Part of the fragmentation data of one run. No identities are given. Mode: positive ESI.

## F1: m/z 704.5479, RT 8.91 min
144.0763	19
236.1325	104
237.1365	13
428.3315	43
429.3350	12
446.3426	226
447.3457	60
448.3494	11
476.3341	29
477.3361	11
494.3440	98
495.3481	33
701.5115	10
704.5480	999

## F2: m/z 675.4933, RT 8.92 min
115.0572	21
128.0051	21
348.2423	20
435.2779	142
436.2824	33
570.4518	15
588.4599	115
589.4600	69
657.4821	46
658.4846	14
672.5154	18
672.6189	20
673.5160	34
675.4935	999

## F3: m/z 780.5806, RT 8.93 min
184.0519	284
223.0459	38
236.1318	36
299.0490	54
355.0607	113
356.0617	89
357.0594	62
359.0193	35
360.0198	32
520.3605	33
522.3777	60
760.6108	84
761.6144	43
780.5811	999

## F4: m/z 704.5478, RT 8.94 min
144.0759	15
236.1323	94
237.1359	10
355.0610	10
428.3316	38
446.3426	187
447.3466	48
448.3496	11
476.3330	31
494.3446	79
495.3477	25
701.5094	15
702.5237	14
704.5479	999

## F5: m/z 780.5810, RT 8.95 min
184.0519	218
236.1320	24
299.0505	29
355.0602	64
356.0609	46
357.0584	31
359.0194	26
494.3455	25
520.3594	26
522.3752	49
760.6105	83
761.6145	40
778.5482	28
780.5811	999

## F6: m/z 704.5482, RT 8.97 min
144.0763	17
236.1323	73
355.0609	11
428.3319	32
429.3325	8
446.3424	143
447.3470	38
476.3338	28
477.3380	9
494.3456	63
495.3478	21
701.5082	25
702.5220	18
704.5485	999

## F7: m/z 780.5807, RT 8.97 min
184.0519	167
236.1316	24
355.0605	29
356.0610	26
494.3445	20
496.3596	20
520.3606	22
522.3763	43
759.6010	21
760.6115	78
761.6152	36
762.6260	25
777.6024	21
780.5807	999

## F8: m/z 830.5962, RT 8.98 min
184.0520	228
185.0548	17
502.3480	15
520.3598	39
521.3629	13
528.3682	13
546.3776	19
808.6160	14
809.6147	28
810.6250	34
827.6285	32
828.5651	14
828.6331	20
830.5972	999

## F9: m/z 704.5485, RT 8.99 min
100.0810	6
144.0759	15
236.1326	50
355.0608	10
428.3315	24
429.3357	7
446.3428	115
447.3456	33
448.3463	6
476.3334	21
494.3439	53
495.3465	16
702.5355	11
704.5481	999

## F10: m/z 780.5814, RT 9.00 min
184.0518	99
236.1333	19
355.0593	16
494.3443	19
496.3609	14
520.3602	18
522.3754	35
759.6008	16
760.6115	69
761.6139	36
762.6268	18
777.6036	17
778.6176	17
780.5812	999

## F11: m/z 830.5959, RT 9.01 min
184.0520	187
185.0548	13
502.3502	15
520.3613	30
521.3665	11
528.3661	18
546.3770	19
605.2775	17
809.6162	22
810.6251	24
811.6270	11
827.6281	27
828.6348	18
830.5974	999

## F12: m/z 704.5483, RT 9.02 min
144.0763	12
162.0886	5
236.1324	28
355.0605	10
428.3329	16
446.3432	85
447.3475	23
476.3326	17
494.3443	39
495.3493	9
701.5162	6
702.4759	7
702.5389	5
704.5483	999

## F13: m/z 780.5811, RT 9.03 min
184.0518	51
236.1323	15
494.3459	13
496.3602	15
520.3629	17
522.3753	31
759.6095	17
760.6132	65
761.6142	30
762.6245	26
763.6298	15
777.6053	14
778.6177	16
780.5814	999

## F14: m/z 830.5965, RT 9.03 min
184.0521	148
185.0551	9
502.3493	15
520.3622	26
521.3657	10
528.3653	12
529.3698	7
546.3775	17
809.6192	13
810.6265	19
811.6321	10
827.6249	16
828.6318	12
830.5978	999

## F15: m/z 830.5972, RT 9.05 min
184.0520	151
185.0559	10
502.3509	13
520.3614	28
521.3646	8
528.3661	16
546.3772	17
808.6151	7
809.6154	12
810.6306	21
811.6329	8
827.6266	18
828.6345	13
830.5975	999

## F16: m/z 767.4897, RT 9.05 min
141.0281	31
184.0515	356
185.0541	16
465.2565	249
466.2593	73
467.2648	23
747.5209	53
748.5190	17
748.6078	24
764.5234	113
764.5967	34
765.0261	44
765.5350	163
767.4901	999

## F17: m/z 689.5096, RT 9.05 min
128.0040	16
173.1313	23
348.2437	20
417.2679	13
435.2773	120
436.2801	29
602.4771	119
603.4781	49
671.4982	39
672.5040	15
686.5605	13
687.4839	195
687.5594	15
689.5098	999

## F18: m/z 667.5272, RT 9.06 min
106.0191	257
135.0908	126
145.0351	718
163.0466	181
233.2100	252
251.2211	574
280.2496	867
281.2537	169
308.2467	999
309.2495	232
326.2590	323
395.2829	454
396.2855	143
413.2936	406

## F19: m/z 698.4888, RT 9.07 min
115.0824	10
117.0609	7
141.0288	13
173.1312	21
285.2103	15
355.0605	10
397.2896	21
668.5819	16
695.1357	8
695.4944	11
696.1392	8
696.5388	11
696.5975	8
698.4894	999

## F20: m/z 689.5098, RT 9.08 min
173.1310	174
223.0449	261
225.0257	140
281.0378	122
299.0492	306
355.0612	296
356.0602	193
357.0607	104
435.2779	98
602.4764	110
686.5589	98
687.4749	342
687.7982	178
689.5103	999

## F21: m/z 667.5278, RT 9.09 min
115.0569	287
145.0354	546
251.2206	627
280.2502	677
284.9965	269
299.0518	525
308.2465	999
326.2575	289
355.0592	862
356.0605	376
359.0174	253
395.2845	445
413.2971	328
667.5341	346

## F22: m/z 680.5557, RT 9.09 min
115.0572	305
116.0410	89
133.0702	113
172.0851	83
236.1323	110
355.0632	64
426.3252	64
440.3447	106
444.3285	120
472.3593	280
473.3608	98
677.5129	59
678.5303	323
680.5512	999

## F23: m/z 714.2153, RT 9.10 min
299.0495	476
355.0605	774
460.3954	999
472.3575	401
680.5489	434
694.5986	980
695.6119	403
697.5047	603
698.5107	393
710.5956	988
711.4871	703
711.6009	896
712.4926	584
712.5981	632

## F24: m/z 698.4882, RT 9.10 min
115.0822	10
173.1304	23
185.1139	11
236.1319	13
355.0610	10
397.2911	9
473.3289	21
668.5837	28
695.1362	99
696.1357	72
696.5007	9
696.5543	16
696.6125	10
698.4888	999

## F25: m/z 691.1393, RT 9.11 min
223.0462	59
224.0462	25
225.0307	30
225.0394	32
281.0384	27
299.0487	54
300.0501	31
301.0469	40
355.0600	49
356.0622	48
357.0586	86
602.4788	28
689.5095	235
691.1389	999

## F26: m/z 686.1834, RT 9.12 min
223.0456	721
225.0257	359
281.0372	284
284.9968	219
297.0700	156
299.0495	861
300.0500	221
355.0604	999
356.0614	349
357.0587	191
359.0197	162
371.0925	199
429.0826	198
683.6061	156

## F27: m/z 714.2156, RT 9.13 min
223.0454	207
225.0261	137
237.0629	399
284.9977	207
299.0493	434
355.0597	999
356.0620	320
357.0579	144
359.0195	366
371.0919	231
429.0823	260
460.3955	135
694.6002	164
711.5981	163

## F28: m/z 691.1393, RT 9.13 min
223.0459	50
224.0468	26
225.0323	21
225.0382	24
281.0372	24
299.0499	58
300.0505	33
301.0468	46
355.0608	48
356.0610	41
357.0585	71
431.0804	20
689.5096	120
691.1390	999

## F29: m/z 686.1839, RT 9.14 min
223.0458	717
224.0466	145
225.0255	375
281.0372	307
284.9965	210
297.0701	160
299.0491	833
300.0499	220
355.0603	999
356.0610	335
357.0584	190
359.0195	187
371.0914	167
429.0828	207

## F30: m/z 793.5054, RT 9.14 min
84.9946	5
141.0281	15
163.0120	14
184.0523	25
351.2181	6
465.2562	104
466.2582	32
467.2682	9
491.2731	134
492.2761	43
493.2776	8
790.5389	7
791.5505	11
793.5043	999

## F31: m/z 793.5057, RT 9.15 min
84.9946	9
141.0290	19
163.0132	20
184.0519	18
351.2208	8
465.2570	115
466.2602	38
467.2639	7
491.2736	143
492.2763	46
493.2795	7
791.5424	6
793.5056	999

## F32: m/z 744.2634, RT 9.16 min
104.0759	131
141.0283	181
163.0127	147
237.0623	297
299.0493	141
355.0591	145
439.2393	549
441.2558	694
442.2603	144
465.2577	299
467.2731	397
730.5991	128
741.5308	122
742.5602	999

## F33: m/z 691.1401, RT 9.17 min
223.0452	75
299.0498	69
356.0640	56
357.0584	116
435.2769	104
602.4775	91
687.4599	74
687.7947	230
688.1320	129
688.4720	80
688.5549	56
689.4350	87
689.5110	999
691.1389	831

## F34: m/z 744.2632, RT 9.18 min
104.0757	204
141.0284	180
237.0624	399
238.0649	148
299.0490	202
355.0613	226
359.0173	166
439.2397	485
441.2555	500
442.2565	135
465.2580	347
467.2716	335
730.5994	150
742.5629	999

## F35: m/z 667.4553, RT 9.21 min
141.0284	22
145.0349	34
163.0130	26
251.2218	19
280.2502	35
308.2463	44
359.0200	24
391.2373	90
392.2419	23
395.2831	23
413.2936	16
439.2399	123
440.2426	40
667.4552	999

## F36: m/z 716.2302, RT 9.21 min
223.0452	219
237.0622	886
238.0635	187
281.0377	170
284.9958	301
299.0502	358
355.0610	999
356.0614	341
357.0573	180
359.0190	590
371.0934	242
429.0814	336
713.4957	351
714.5004	184

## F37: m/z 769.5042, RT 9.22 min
84.9945	11
141.0282	16
163.0134	20
184.0522	46
465.2554	72
466.2599	24
467.2719	162
468.2747	48
469.2807	10
765.8453	29
766.1827	22
766.5266	52
767.5350	18
769.5042	999

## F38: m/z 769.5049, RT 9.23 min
141.0283	24
163.0136	23
184.0516	75
465.2560	94
466.2598	35
467.2721	170
468.2758	43
748.5220	16
765.8492	50
766.1795	41
766.5253	105
766.6206	21
767.5388	35
769.5043	999

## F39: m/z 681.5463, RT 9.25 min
115.0579	196
133.0696	183
145.0353	158
236.1329	415
280.2522	198
308.2446	230
426.3168	143
444.3278	397
472.3606	692
473.3624	218
591.4810	137
678.5119	951
679.5170	310
681.5514	999

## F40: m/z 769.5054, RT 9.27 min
141.0284	14
163.0122	15
184.0518	54
465.2562	107
466.2620	32
467.2706	114
468.2749	32
589.4791	14
590.4808	47
765.8425	24
766.1852	20
766.5222	76
767.5291	26
769.5040	999

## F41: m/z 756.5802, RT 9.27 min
184.0523	64
236.1321	138
468.3288	77
494.3448	60
496.3614	104
498.3743	123
524.3921	146
525.3961	51
736.6120	290
737.6148	127
738.6189	38
753.5177	37
754.5630	226
756.5804	999

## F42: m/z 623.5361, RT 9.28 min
115.0572	84
351.2914	41
369.3020	48
477.9853	52
540.0038	116
558.0163	34
622.0284	999
623.5352	48

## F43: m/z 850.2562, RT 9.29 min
223.0456	195
281.0375	101
284.9963	152
299.0494	306
341.0082	100
355.0607	999
356.0611	344
357.0587	171
359.0194	286
371.0926	337
372.0938	122
429.0826	232
430.0836	97
445.1147	101

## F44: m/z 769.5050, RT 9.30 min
84.9948	8
106.9790	6
141.0280	18
163.0130	22
184.0520	20
465.2568	126
466.2607	44
467.2716	125
468.2764	36
765.5171	7
766.5215	32
766.6119	7
767.5294	8
769.5048	999

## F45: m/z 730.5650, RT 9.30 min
236.1316	26
446.3435	37
520.3607	45
727.5099	541
728.0112	472
728.5132	224
729.0149	84
730.5649	999

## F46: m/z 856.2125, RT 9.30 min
223.0460	78
299.0500	110
301.0481	74
355.0603	278
356.0611	243
357.0592	314
358.0592	137
359.0199	90
361.0177	102
371.0924	79
372.0934	86
373.0905	109
431.0823	80
856.2122	999

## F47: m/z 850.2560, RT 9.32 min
223.0459	196
281.0380	116
284.9966	148
299.0497	297
341.0079	109
355.0609	999
356.0615	338
357.0588	183
359.0195	285
371.0926	363
372.0935	131
429.0830	240
430.0836	101
445.1147	108

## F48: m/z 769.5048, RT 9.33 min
104.0763	94
163.0118	48
184.0525	312
465.2532	146
466.2591	51
467.2735	77
468.2736	64
715.4523	36
765.5311	35
766.5345	117
766.6207	87
767.5380	71
767.6196	48
769.5056	999

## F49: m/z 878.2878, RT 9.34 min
167.0330	122
184.0524	331
239.0784	152
299.0490	293
355.0607	999
356.0617	311
357.0598	191
359.0223	243
359.0477	135
371.0922	172
429.0831	240
541.1180	348
543.1168	134
874.6176	226

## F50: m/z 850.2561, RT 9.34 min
223.0455	194
281.0374	101
284.9962	166
299.0493	336
300.0504	97
341.0082	101
355.0608	999
356.0612	324
357.0592	190
359.0199	302
371.0928	326
372.0940	118
429.0833	221
430.0833	99

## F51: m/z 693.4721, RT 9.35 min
84.9946	7
141.0285	18
163.0132	17
369.2540	7
391.2385	89
392.2406	23
465.2570	108
466.2589	29
467.2638	6
693.4722	999

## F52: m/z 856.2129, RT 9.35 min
184.0517	258
223.0463	98
299.0509	114
300.0500	112
301.0473	101
355.0600	296
356.0608	255
357.0582	402
358.0588	141
359.0199	120
360.0214	105
361.0187	121
373.0898	95
856.2114	999

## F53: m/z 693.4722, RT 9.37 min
84.9940	12
106.9799	11
141.0290	27
163.0123	26
369.2565	10
391.2383	104
392.2427	29
397.3333	11
465.2569	127
466.2582	32
467.2693	10
690.5292	12
691.4683	10
693.4719	999

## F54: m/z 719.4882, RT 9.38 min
141.0284	23
163.0132	24
355.0599	16
391.3206	7
415.2395	9
417.2547	125
418.2587	30
465.2573	83
466.2619	29
467.2698	14
716.4566	21
716.5471	8
717.5368	19
719.4882	999

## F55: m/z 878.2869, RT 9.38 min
184.0506	999
355.0614	499
356.0620	248
357.0598	239
359.0292	282
360.0210	204
371.0924	231
429.0872	220
541.1215	466
542.1205	288
641.3047	352
693.4847	354
874.6134	784
875.6130	395

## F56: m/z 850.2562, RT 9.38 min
184.0515	105
223.0462	183
284.9962	182
299.0493	317
355.0609	999
356.0611	350
357.0587	172
359.0201	331
360.0207	108
371.0920	319
372.0930	126
429.0834	249
430.0817	103
445.1140	130

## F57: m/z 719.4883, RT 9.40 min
141.0273	23
236.1308	34
237.0617	28
355.0596	36
417.2550	106
418.2574	23
423.3511	22
465.2566	80
466.2608	28
716.4589	43
716.5119	49
716.5554	32
717.5392	116
719.4892	999

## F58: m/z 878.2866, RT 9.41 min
104.0768	187
184.0520	892
355.0569	295
371.0927	170
429.0858	169
541.1185	298
542.1183	171
693.4847	266
694.4865	190
817.4974	186
818.5028	187
874.6096	999
875.6207	511
876.5581	173

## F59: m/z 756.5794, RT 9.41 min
184.0512	45
236.1319	115
468.3260	50
494.3445	45
496.3588	78
497.3632	26
498.3742	91
499.3777	29
524.3928	100
525.3965	39
736.6124	154
737.6154	84
754.5625	130
756.5781	999

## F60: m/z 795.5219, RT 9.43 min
141.0283	12
163.0129	15
184.0514	33
351.2212	12
465.2605	12
467.2731	90
468.2773	34
491.2722	111
492.2770	37
493.2865	19
711.5027	8
792.5580	10
793.5559	26
795.5202	999

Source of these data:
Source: Rivulariaceae (cyanobacteria)
Mass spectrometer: maXis
Method: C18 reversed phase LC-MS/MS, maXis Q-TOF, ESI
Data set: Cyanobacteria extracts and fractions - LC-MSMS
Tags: Rivulariaceae, Cyanobacteria
